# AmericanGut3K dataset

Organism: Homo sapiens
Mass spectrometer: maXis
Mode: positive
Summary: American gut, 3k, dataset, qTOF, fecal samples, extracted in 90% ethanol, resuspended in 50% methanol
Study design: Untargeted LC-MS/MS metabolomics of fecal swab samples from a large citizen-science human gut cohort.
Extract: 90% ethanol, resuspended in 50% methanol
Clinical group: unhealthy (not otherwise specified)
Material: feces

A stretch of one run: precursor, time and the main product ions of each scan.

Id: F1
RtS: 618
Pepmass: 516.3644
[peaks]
90.0620 / 17; 99.0802 / 20; 124.0871 / 23; 146.9269 / 18; 185.1562 / 15; 201.0696 / 11; 211.0369 / 15; 262.1716 / 12;
311.2606 / 14; 317.2000 / 16; 345.0876 / 16; 378.9757 / 12; 394.2500 / 11; 479.3173 / 37; 513.3644 / 19; 514.3577 / 14;
514.4203 / 15; 516.3600 / 100

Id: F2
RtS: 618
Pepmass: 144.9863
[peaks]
121.9659 / 100; 127.9720 / 2; 131.9622 / 16; 132.9664 / 2

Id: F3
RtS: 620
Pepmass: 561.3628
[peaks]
87.0419 / 4; 90.9773 / 5; 124.0864 / 4; 281.1270 / 4; 281.2882 / 4; 282.2829 / 7; 296.9993 / 4; 310.3077 / 5;
326.8419 / 4; 363.1117 / 4; 393.1994 / 7; 479.3369 / 6; 541.4634 / 4; 558.4893 / 4; 558.5875 / 6; 559.0182 / 5;
559.3769 / 100; 559.5180 / 41

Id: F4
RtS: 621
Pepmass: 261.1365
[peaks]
214.0823 / 90; 243.1371 / 100; 245.1673 / 74; 247.9197 / 81

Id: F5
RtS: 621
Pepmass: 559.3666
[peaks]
87.0457 / 100; 115.9661 / 33; 272.9918 / 38; 286.1289 / 39; 373.0978 / 42; 425.1326 / 36; 431.2744 / 42; 432.2116 / 36;
457.2827 / 35; 490.7370 / 53; 493.2626 / 35; 495.9259 / 44; 515.3251 / 64; 516.3149 / 39; 518.9760 / 44; 540.3583 / 35;
556.3624 / 55; 557.3924 / 76

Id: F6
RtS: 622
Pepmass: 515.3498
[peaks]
221.0055 / 4; 286.9914 / 4; 304.9828 / 3; 311.9155 / 3; 369.3578 / 4; 371.1454 / 4; 371.2175 / 4; 428.8535 / 4;
428.9687 / 4; 434.0172 / 4; 457.3443 / 3; 469.3127 / 13; 493.0078 / 2; 512.3105 / 3; 512.3463 / 4; 513.3438 / 3;
513.5103 / 4; 515.3553 / 100

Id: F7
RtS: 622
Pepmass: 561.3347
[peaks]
90.9772 / 7; 167.1472 / 6; 175.0018 / 6; 187.1462 / 6; 208.9548 / 7; 226.9537 / 12; 272.2382 / 5; 309.2668 / 7;
330.8504 / 10; 331.8444 / 6; 363.1577 / 5; 384.7848 / 5; 457.2795 / 8; 515.3254 / 12; 517.7554 / 9; 558.7229 / 6;
559.3788 / 100; 559.5085 / 64

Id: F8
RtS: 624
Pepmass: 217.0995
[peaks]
80.9466 / 100; 123.0553 / 55; 148.9862 / 65; 153.9358 / 39; 198.1857 / 47

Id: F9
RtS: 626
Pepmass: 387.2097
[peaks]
90.9792 / 26; 168.0788 / 33; 219.0582 / 41; 238.9093 / 31; 283.1315 / 36; 310.2041 / 53; 341.1983 / 100; 342.1931 / 26;
371.2050 / 31; 384.7479 / 25; 385.2598 / 90

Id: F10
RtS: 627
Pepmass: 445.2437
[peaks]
138.9078 / 3; 140.9696 / 4; 144.1045 / 4; 237.0240 / 2; 264.1077 / 7; 283.1418 / 3; 351.1954 / 4; 352.6820 / 4;
353.2237 / 4; 362.9153 / 4; 399.2351 / 9; 428.6967 / 5; 429.3372 / 3; 443.2486 / 5; 443.2989 / 18; 443.3354 / 8;
445.2401 / 100

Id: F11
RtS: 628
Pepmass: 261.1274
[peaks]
90.9789 / 7; 150.9739 / 5; 220.8667 / 5; 230.8650 / 8; 239.8887 / 4; 259.1501 / 6; 261.1311 / 100

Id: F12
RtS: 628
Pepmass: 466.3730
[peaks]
173.0537 / 62; 215.0899 / 68; 242.2752 / 54; 267.1496 / 100; 281.0951 / 100; 334.0760 / 51; 354.9234 / 81; 383.0035 / 62;
421.2380 / 76; 421.3411 / 65; 422.3552 / 76; 463.3112 / 84

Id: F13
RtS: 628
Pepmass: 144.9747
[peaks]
119.9690 / 2; 121.9654 / 100; 122.9691 / 4; 123.9661 / 4; 127.9729 / 1; 131.9630 / 17; 135.9912 / 1

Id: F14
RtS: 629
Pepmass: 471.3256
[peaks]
138.9126 / 5; 175.0292 / 5; 214.0574 / 4; 218.9142 / 6; 427.1306 / 6; 449.0109 / 5; 469.2213 / 5; 469.3242 / 4;
471.3286 / 100

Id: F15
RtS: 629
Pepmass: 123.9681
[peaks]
122.9846 / 2; 123.0954 / 15; 123.9643 / 13; 124.0866 / 100

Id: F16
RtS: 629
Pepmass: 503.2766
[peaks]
137.1312 / 10; 188.0354 / 6; 190.8997 / 6; 229.1570 / 8; 262.0874 / 5; 332.9642 / 11; 380.9857 / 6; 399.2335 / 5;
400.2484 / 10; 443.2289 / 8; 448.6819 / 8; 457.2774 / 13; 459.9369 / 6; 465.0034 / 6; 501.2498 / 5; 501.3127 / 16;
501.3674 / 10; 503.2833 / 100

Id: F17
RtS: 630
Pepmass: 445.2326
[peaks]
175.1351 / 22; 233.0364 / 21; 276.9524 / 26; 310.0252 / 31; 341.1955 / 21; 353.1368 / 26; 353.2192 / 19; 373.1467 / 22;
397.2627 / 24; 399.2422 / 76; 443.2002 / 21; 443.2390 / 20; 443.3011 / 100; 443.3393 / 92

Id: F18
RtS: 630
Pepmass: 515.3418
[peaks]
115.9637 / 55; 119.9558 / 63; 171.1431 / 88; 235.9877 / 73; 268.8686 / 84; 310.0100 / 67; 312.0433 / 35; 353.2297 / 53;
355.2237 / 65; 359.0164 / 39; 417.2410 / 63; 453.2138 / 41; 469.3122 / 75; 470.3103 / 35; 513.2292 / 100; 513.3577 / 45;
513.4048 / 57
